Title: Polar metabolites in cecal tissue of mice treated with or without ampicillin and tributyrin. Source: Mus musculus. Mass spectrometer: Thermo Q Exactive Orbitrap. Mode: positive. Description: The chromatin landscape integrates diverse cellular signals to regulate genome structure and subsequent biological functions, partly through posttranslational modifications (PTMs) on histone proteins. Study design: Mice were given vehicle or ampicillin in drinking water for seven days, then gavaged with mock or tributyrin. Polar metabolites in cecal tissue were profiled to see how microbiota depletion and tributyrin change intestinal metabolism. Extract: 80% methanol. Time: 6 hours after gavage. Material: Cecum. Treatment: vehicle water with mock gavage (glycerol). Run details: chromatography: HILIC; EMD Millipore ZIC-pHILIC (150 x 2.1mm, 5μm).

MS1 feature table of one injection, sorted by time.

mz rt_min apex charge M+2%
262.139 17.25 5.5e4 - -
584.089 17.26 4.6e5 1 6
589.045 17.26 2.5e5 1 5
567.063 17.26 6.6e4 1 -
442.966 17.26 6.2e4 1 -
809.012 17.26 4.7e4 1 -
665.040 17.26 4.7e4 1 -
290.146 17.28 7.0e4 - -
605.019 17.29 1.5e5 1 10
439.156 17.29 1.2e5 1 6
627.001 17.29 7.1e4 1 10
611.027 17.29 6.5e4 1 4
90.055 17.35 6.6e5 - -
296.098 17.35 4.4e5 1 -
86.096 17.35 2.3e5 - -
244.191 17.35 1.2e5 - -
277.095 17.35 4.6e4 - -
727.124 17.35 5.6e4 1 -
120.065 17.38 2.2e5 - -
188.116 17.38 2.0e5 - -
152.057 17.38 1.3e5 - -
386.047 17.38 1.1e5 - -
366.097 17.38 7.6e4 - -
333.086 17.38 7.4e4 - -
402.021 17.38 6.0e4 - -
160.097 17.38 5.2e4 - -
710.078 17.39 1.6e5 - -
709.792 17.39 1.3e5 - -
710.365 17.39 8.3e4 - -
828.089 17.39 7.1e4 3 -
621.319 17.39 6.0e4 - -
375.224 17.41 6.0e4 - -
709.935 17.42 1.8e5 - -
710.221 17.42 1.2e5 - -
827.922 17.42 5.4e4 3 -
621.194 17.42 5.1e4 - -
709.649 17.42 5.0e4 - -
61.040 17.44 4.2e5 - -
188.139 17.44 1.1e5 - -
710.508 17.45 4.9e4 - -
